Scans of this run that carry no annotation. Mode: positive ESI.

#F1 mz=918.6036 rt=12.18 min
strong (>30%): 490.296
medium (5-30%): 319.244 337.252 338.255 491.298 492.301 508.307 509.307 526.318
weak (<5%): 192.067 209.128 213.164 236.094 339.261 357.281 846.562 847.571 864.589 865.565 882.593 883.601 900.604

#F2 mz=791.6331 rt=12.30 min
strong (>30%): 407.310
medium (5-30%): 184.072 250.176 405.295 406.298 408.314 409.317 789.530
weak (<5%): 149.133 175.148 191.142 220.169 221.180 236.166 279.234 295.147 313.273 335.263 336.261 362.303 609.452 610.457

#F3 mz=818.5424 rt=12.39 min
strong (>30%): 299.258
medium (5-30%): 184.073 262.252 280.261 300.258 360.230 404.317 405.309 422.325 423.331 434.268 437.206 483.345 640.465 658.478 659.490 818.551
weak (<5%): 251.117 360.170 373.108 433.327 663.365

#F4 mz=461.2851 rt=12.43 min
strong (>30%): 165.091
medium (5-30%): 164.083 166.091 205.122 401.267 414.349 461.285
weak (<5%): 95.087 107.085 109.099 119.084 135.082 136.075 137.097 147.118 149.099 175.079 177.094 206.125 402.266 415.355 442.335

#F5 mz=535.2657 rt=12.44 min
strong (>30%): 535.270
medium (5-30%): 435.253 447.216 506.227 507.278
weak (<5%): 95.086 263.052 263.152 282.283 285.261 297.043 299.069 433.206 434.244 448.214 462.240 463.292 473.337 508.284 509.279 517.253

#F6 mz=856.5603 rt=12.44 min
strong (>30%): 262.252 337.274
medium (5-30%): 121.102 161.130 280.262 292.174 338.275 360.228 361.225 404.309 422.327 423.327 434.248 678.422 678.481 696.496 697.489
weak (<5%): 285.111 431.181 441.342 471.347 472.313

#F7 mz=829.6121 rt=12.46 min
strong (>30%): 445.293
medium (5-30%): 385.277 406.329 407.315 446.293
weak (<5%): 142.056 184.069 189.162 195.094 253.201 259.207 276.228 295.155 360.323 390.175 408.318 447.305 571.460 589.422 812.523

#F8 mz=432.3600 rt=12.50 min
strong (>30%): 151.075 414.347
medium (5-30%): 150.068 152.080 191.105 205.123 415.350
weak (<5%): 95.088 105.067 107.084 122.073 137.063 138.067 153.085 164.077 165.090 175.075 176.084 177.090 189.090 192.111 203.112

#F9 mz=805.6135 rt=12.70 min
strong (>30%): 405.297 423.306
medium (5-30%): 125.021 184.072 406.300 424.312
weak (<5%): 236.236 254.246 305.286 313.272 323.292 363.289 405.194 406.234 407.300 420.306 425.318

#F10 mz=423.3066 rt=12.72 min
strong (>30%): 136.039 423.305
medium (5-30%): 108.044 109.048 137.042 403.299 420.314 421.314
weak (<5%): 80.051 109.100 110.058 138.053 154.049 164.031 174.988 193.064 206.077 220.101 363.288 376.311 377.328 402.301

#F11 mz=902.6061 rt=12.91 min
strong (>30%): 492.309 493.314
medium (5-30%): 339.265 340.271 357.277 494.315
weak (<5%): 201.165 215.183 229.156 231.172 236.094 321.258 322.258 335.150 341.272 358.202 358.284 396.232 491.297 848.598 849.582 884.591

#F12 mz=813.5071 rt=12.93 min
strong (>30%): 184.073 813.513
medium (5-30%): 137.131 317.211 385.268 410.320 423.304 449.326 453.296 519.291 520.296 535.293 536.308
weak (<5%): 165.089 181.090 184.044 236.137 267.124 301.254 335.265 409.330 450.329

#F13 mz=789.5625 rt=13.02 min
strong (>30%): 184.072 789.563
medium (5-30%): 185.073 277.208 295.146 335.259 381.194 397.275 403.285 415.276 787.499 787.536
weak (<5%): 109.099 181.080 235.128 259.202 311.174 313.274 337.267 404.262 405.295 771.570

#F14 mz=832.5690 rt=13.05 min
strong (>30%): 313.273 575.504 672.494
medium (5-30%): 239.239 262.253 263.255 280.264 314.274 360.230 404.315 422.328 423.332 434.264 576.499 654.482 673.500 832.569
weak (<5%): 109.101 184.072 361.231 573.495 674.503

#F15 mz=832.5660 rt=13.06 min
strong (>30%): 313.274 575.501
medium (5-30%): 262.252 280.264 314.278 360.229 404.318 422.324 576.506 654.483 655.488 672.499 673.496 832.578
weak (<5%): 109.101 133.099 239.239 263.252 281.268 405.315 423.331 434.265

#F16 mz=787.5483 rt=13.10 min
strong (>30%): 184.073 787.547
weak (<5%): 86.098 101.063 107.087 137.128 181.086 185.076 186.073 195.061 199.030 320.185 339.294 395.250 471.308 731.518 784.552 784.582 785.601

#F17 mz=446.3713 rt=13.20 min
strong (>30%): 164.084 165.091 428.365
medium (5-30%): 149.095 166.094 177.093 191.106 203.108 205.123 429.364
weak (<5%): 136.088 137.095 163.112 187.112 189.092 189.127 204.111 206.123 231.138 232.137 427.353 430.370

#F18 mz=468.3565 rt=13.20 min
strong (>30%): 468.358
medium (5-30%): 186.066 187.073 305.281
weak (<5%): 167.075 167.092 186.997 313.275

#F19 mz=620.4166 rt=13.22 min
strong (>30%): 477.990 540.007 558.019
medium (5-30%): 269.938 289.943 329.957 331.953 351.962 393.972 395.970 413.977 415.973 455.989 457.985 475.995 541.011 620.413
weak (<5%): 290.928 353.955 373.966 478.993 559.018

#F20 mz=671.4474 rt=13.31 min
strong (>30%): 335.181 671.449
medium (5-30%): 81.071 189.162 236.233 240.106 254.240 270.957 306.278 317.211 336.190 337.272 391.209 496.469 552.269 567.289 611.286 627.328 628.334 667.459 669.466 669.528

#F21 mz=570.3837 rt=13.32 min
strong (>30%): 182.049 194.049 196.065 250.113 514.321 570.387
medium (5-30%): 183.054 251.116 284.058 302.066 405.334 502.324 503.331 515.327
weak (<5%): 123.042 131.085 137.132 184.050 197.066 252.108 284.300 504.326

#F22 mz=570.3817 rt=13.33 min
strong (>30%): 182.050
medium (5-30%): 194.049 196.064 250.113 251.115 302.068 502.323 503.322 514.325 515.319 570.381
weak (<5%): 161.136 175.150 183.053 184.046 189.167 195.054 197.069 245.226 284.051 502.261 516.319

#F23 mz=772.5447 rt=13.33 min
strong (>30%): 313.272 362.307
medium (5-30%): 142.087 363.311 380.313 769.525
weak (<5%): 109.099 121.103 123.121 143.094 184.067 229.161 262.255 307.155 314.277 316.233 336.282 364.309 460.289 461.290 769.479 770.485

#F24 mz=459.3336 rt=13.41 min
strong (>30%): 224.095 459.335
medium (5-30%): 144.081 223.089 225.100 237.103 238.106 251.130 361.229 431.342
weak (<5%): 98.066 135.122 149.134 211.125 222.079 347.136 355.196 362.276 432.340 443.341

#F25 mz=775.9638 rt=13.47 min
strong (>30%): 307.227 335.155 335.258 362.303 469.279 772.488
medium (5-30%): 97.029 121.104 189.007 215.182 225.043 308.229 332.155 333.152 337.149 363.304 381.155 382.163 470.284 497.304 543.211 773.527

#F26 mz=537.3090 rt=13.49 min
strong (>30%): 256.264 283.264 284.294 311.295 537.312
medium (5-30%): 262.254 302.305
weak (<5%): 102.092 109.102 123.115 251.047 257.271 263.255 274.278 282.280 283.227 285.304 299.307 309.277 312.296 363.245 535.286

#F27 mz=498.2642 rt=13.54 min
strong (>30%): 208.207
medium (5-30%): 97.070 109.104 168.992 170.997 174.990 181.074 184.069 189.012 196.207 197.209 209.212 223.101 225.048 226.050 226.226 271.043 279.091 279.157 313.015 334.171 469.333

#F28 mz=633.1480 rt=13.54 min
strong (>30%): 633.150
medium (5-30%): 223.065 225.046 355.072 356.074 357.068
weak (<5%): 167.058 224.059 226.043 227.040 267.006 285.009 287.009 299.059 300.059 301.064 342.025 358.069 359.067 360.031 361.024 371.103

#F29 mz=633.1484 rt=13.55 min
strong (>30%): 633.150
medium (5-30%): 223.064 285.010 287.007 299.064 301.062 355.069 356.072 357.065
weak (<5%): 224.065 225.045 225.058 227.040 268.997 283.050 286.013 300.061 358.069 359.035 360.028 361.028 373.093

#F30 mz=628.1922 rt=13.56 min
strong (>30%): 223.064 225.043 285.011 299.062 355.070 356.072
medium (5-30%): 149.045 167.056 207.031 224.066 267.000 281.052 286.010 287.008 300.064 301.059 341.020 357.068 359.028 371.103 372.104 429.088

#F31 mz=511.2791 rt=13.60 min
strong (>30%): 142.939
medium (5-30%): 104.106 109.103 144.936 147.118 165.094 193.115 228.232 256.233 256.262 283.265
weak (<5%): 194.076 223.099 238.052 257.264 285.998

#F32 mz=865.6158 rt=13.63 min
strong (>30%): 264.269 865.624
medium (5-30%): 252.264 256.264 265.270 266.277 282.279 283.281 502.495 503.499 520.506 521.512 522.505
weak (<5%): 209.076 219.217 239.123 247.246 253.118 253.271 264.216 265.104 845.629

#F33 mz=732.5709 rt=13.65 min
strong (>30%): 184.073 339.266 414.301 415.299
medium (5-30%): 158.078 177.129 185.074 185.110 189.127 201.162 212.145 213.171 215.175 229.157 243.173 244.220 252.158 321.260 339.227 340.269 416.307 729.489

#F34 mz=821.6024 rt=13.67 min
strong (>30%): 87.041 819.492

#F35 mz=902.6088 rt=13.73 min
strong (>30%): 492.311 493.315
medium (5-30%): 339.268 340.274 357.278 494.319 510.323 848.579
weak (<5%): 147.121 195.138 201.164 215.179 236.087 321.259 358.285 382.194 490.295 849.576 866.597 867.602 884.618 885.609

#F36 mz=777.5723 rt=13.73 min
strong (>30%): 777.572
medium (5-30%): 184.074 355.070
weak (<5%): 95.081 167.141 187.106 237.110 309.163 317.240 335.257 387.285 433.367 774.593 775.509

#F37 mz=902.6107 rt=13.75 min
strong (>30%): 492.311 493.313
medium (5-30%): 339.267 357.277 494.317
weak (<5%): 215.179 236.091 295.239 321.257 330.167 340.271 358.283 490.290 510.324 511.327 848.584 849.579 866.591 867.596 884.600 885.616 902.619

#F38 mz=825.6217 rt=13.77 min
strong (>30%): 397.308
medium (5-30%): 289.214 357.275 398.310
weak (<5%): 159.119 215.146 215.180 227.174 241.191 253.192 255.215 287.199 305.196 358.285 379.301 395.273 395.300 399.320 415.314 437.189 753.580 823.572

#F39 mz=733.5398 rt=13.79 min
strong (>30%): 184.073 733.545
medium (5-30%): 185.076 414.299 731.491
weak (<5%): 136.034 245.146 253.107 277.182 277.255 309.262 315.222 339.284 340.273 341.151 375.174 431.237 625.445

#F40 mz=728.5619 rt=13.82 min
strong (>30%): 184.075 272.260 276.268
medium (5-30%): 159.120 254.247 259.240 264.269 273.269 277.217 277.270 294.278 310.272 337.260 338.297 350.301 368.313 530.488 531.491 548.499 613.483 685.439 686.451

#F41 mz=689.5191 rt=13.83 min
strong (>30%): 689.516
medium (5-30%): 239.231 309.180 319.263 435.272 575.508 576.508 577.513 686.432 687.515
weak (<5%): 112.115 112.985 149.126 259.170 264.262 313.269 339.274 566.423 578.520 687.331 687.374 687.463

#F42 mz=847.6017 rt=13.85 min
strong (>30%): 847.607
medium (5-30%): 184.071 398.307
weak (<5%): 101.062 139.079 194.998 208.099 358.273 455.307 607.290 845.572

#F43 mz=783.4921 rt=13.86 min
strong (>30%): 184.073
medium (5-30%): 783.501
weak (<5%): 86.095 95.084 146.981 179.144 185.046 185.075 205.112 215.183 216.180 287.198 295.156 338.253 343.224 439.363 448.235 505.280 519.292 598.481 721.483 726.495

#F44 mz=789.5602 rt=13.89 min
strong (>30%): 789.563
medium (5-30%): 184.074 397.269 415.283
weak (<5%): 172.093 185.077 238.253 327.290 335.267 338.299 344.292 357.274 358.290 398.273 416.283 627.448 647.436 786.603 787.599

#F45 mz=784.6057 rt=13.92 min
strong (>30%): 184.073 357.278
medium (5-30%): 185.079 339.268 358.279
weak (<5%): 121.102 124.998 146.982 175.147 181.085 181.122 189.165 195.138 201.163 215.178 221.154 223.087 229.198 275.203 321.260 359.284 713.556

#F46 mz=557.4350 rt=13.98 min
strong (>30%): 557.439
medium (5-30%): 311.293
weak (<5%): 105.071 123.037 139.036 142.939 157.098 171.114 178.094 187.008 193.149 223.091 263.213 267.120 291.220 312.161

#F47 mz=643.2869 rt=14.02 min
strong (>30%): 643.291
medium (5-30%): 159.013 171.117 219.110 227.130 331.256 389.231 641.467 641.563

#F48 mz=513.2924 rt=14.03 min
strong (>30%): 142.938 256.264 283.261
medium (5-30%): 88.071 108.046 123.047 184.995 209.077 228.231 253.139 257.264 274.271 454.422

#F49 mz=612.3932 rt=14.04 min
strong (>30%): 182.049 196.064 544.330 556.332 612.392
medium (5-30%): 183.052 184.045 194.049 250.113 251.113 545.333 557.338
weak (<5%): 95.086 123.035 123.114 135.120 145.104 162.902 193.084 496.309 497.308 558.360

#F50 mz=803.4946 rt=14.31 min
strong (>30%): 335.257 497.315 799.521 800.526
medium (5-30%): 161.132 183.066 261.222 279.227 281.080 332.149 333.131 335.149 336.154 336.257 337.152 409.168 410.192 481.197 498.316 521.298 571.247 801.520

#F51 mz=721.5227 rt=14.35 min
strong (>30%): 721.523
medium (5-30%): 148.995 203.134 306.276 607.370 607.404 609.391 609.456 718.536 719.559
weak (<5%): 97.102 232.089 309.140

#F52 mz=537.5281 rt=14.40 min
strong (>30%): 282.279
medium (5-30%): 256.263 281.292 283.281 284.276 299.307 311.293
weak (<5%): 93.071 95.085 123.078 147.118 160.040 196.105 201.854 227.077 256.863 293.140 300.306 535.355

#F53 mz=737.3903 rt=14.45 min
strong (>30%): 306.279 342.277
medium (5-30%): 286.025 318.051 320.053 337.275 343.282 346.087 348.074 705.373 706.368 707.379 735.536
weak (<5%): 119.084 123.041 188.113 287.036 288.028 319.061 341.192 341.285 626.433

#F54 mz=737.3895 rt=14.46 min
strong (>30%): 342.278
medium (5-30%): 285.989 286.022 306.280 318.054 337.275 343.284 346.085 705.367 706.382 707.372 735.545
weak (<5%): 147.116 164.107 175.150 319.061 320.050 344.284 607.428 625.432 705.293 708.390

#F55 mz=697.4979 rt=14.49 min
strong (>30%): 264.268 401.262 697.499
medium (5-30%): 121.103 161.127 179.143 209.122 235.172 237.220 252.275 265.261 275.189 277.218 319.223 351.266 402.273 520.516 524.500 587.472 588.477 595.481 695.518

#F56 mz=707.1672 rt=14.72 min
strong (>30%): 707.169
medium (5-30%): 223.064 299.065 301.057 355.069 356.070 357.070 361.025
weak (<5%): 224.069 225.059 285.010 286.008 287.006 300.061 358.069 359.028 359.057 360.029 371.100 373.100 431.087 432.086

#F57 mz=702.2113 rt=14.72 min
strong (>30%): 223.064 285.009 299.062 355.070 356.071 359.028
medium (5-30%): 224.065 225.043 267.000 281.053 286.009 297.081 300.062 301.060 341.020 357.068 360.030 361.030 371.102 373.089 429.087 430.087

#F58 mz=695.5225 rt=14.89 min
strong (>30%): 695.523
medium (5-30%): 317.205 401.263 415.245
weak (<5%): 99.083 125.020 141.093 149.096 191.106 199.148 301.258 313.210 318.205 323.247 339.186 395.255 402.268 415.198 416.244 419.270 693.326 693.533

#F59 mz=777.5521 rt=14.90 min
strong (>30%): 335.256 337.271
medium (5-30%): 109.103 119.087 121.101 123.119 135.120 149.130 217.157 233.153 245.215 261.220 273.220 303.223 336.265 338.273 359.249 387.266 389.269 597.487 615.492 616.501

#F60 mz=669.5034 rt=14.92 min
strong (>30%): 355.262 669.504
medium (5-30%): 110.103 123.085 135.118 145.099 149.137 163.142 199.150 227.147 245.154 307.226 309.258 319.244 337.254 359.037 373.232 667.364 667.446 667.518
weak (<5%): 133.102 247.176

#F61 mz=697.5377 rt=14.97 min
strong (>30%): 695.517 697.537
medium (5-30%): 97.103 117.056 123.111 137.098 193.084 267.118 321.251 323.224 323.257 397.269 398.279 401.265 402.261 415.248 415.298 416.250 416.314 587.458 639.493 695.429

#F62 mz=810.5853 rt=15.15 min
strong (>30%): 184.074 339.263 492.313 493.314
medium (5-30%): 148.116 154.047 211.138 215.182 229.194 236.093 241.197 257.190 297.254 321.263 330.172 340.267 341.280 382.202 492.250 494.313 753.504 808.562

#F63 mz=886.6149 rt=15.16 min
strong (>30%): 494.327
medium (5-30%): 323.270 341.283 357.278 492.307 495.328 496.327
weak (<5%): 124.937 166.051 189.164 236.047 255.128 261.184 263.195 264.126 305.151 339.265 358.282 493.281 495.271 850.615

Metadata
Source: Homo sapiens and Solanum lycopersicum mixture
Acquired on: maXis
Study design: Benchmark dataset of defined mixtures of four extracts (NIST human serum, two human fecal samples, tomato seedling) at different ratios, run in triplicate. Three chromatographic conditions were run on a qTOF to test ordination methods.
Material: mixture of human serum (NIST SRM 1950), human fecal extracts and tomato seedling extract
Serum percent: 0
Extract: 70/30 methanol/water, SPE Oasis HLB
Title: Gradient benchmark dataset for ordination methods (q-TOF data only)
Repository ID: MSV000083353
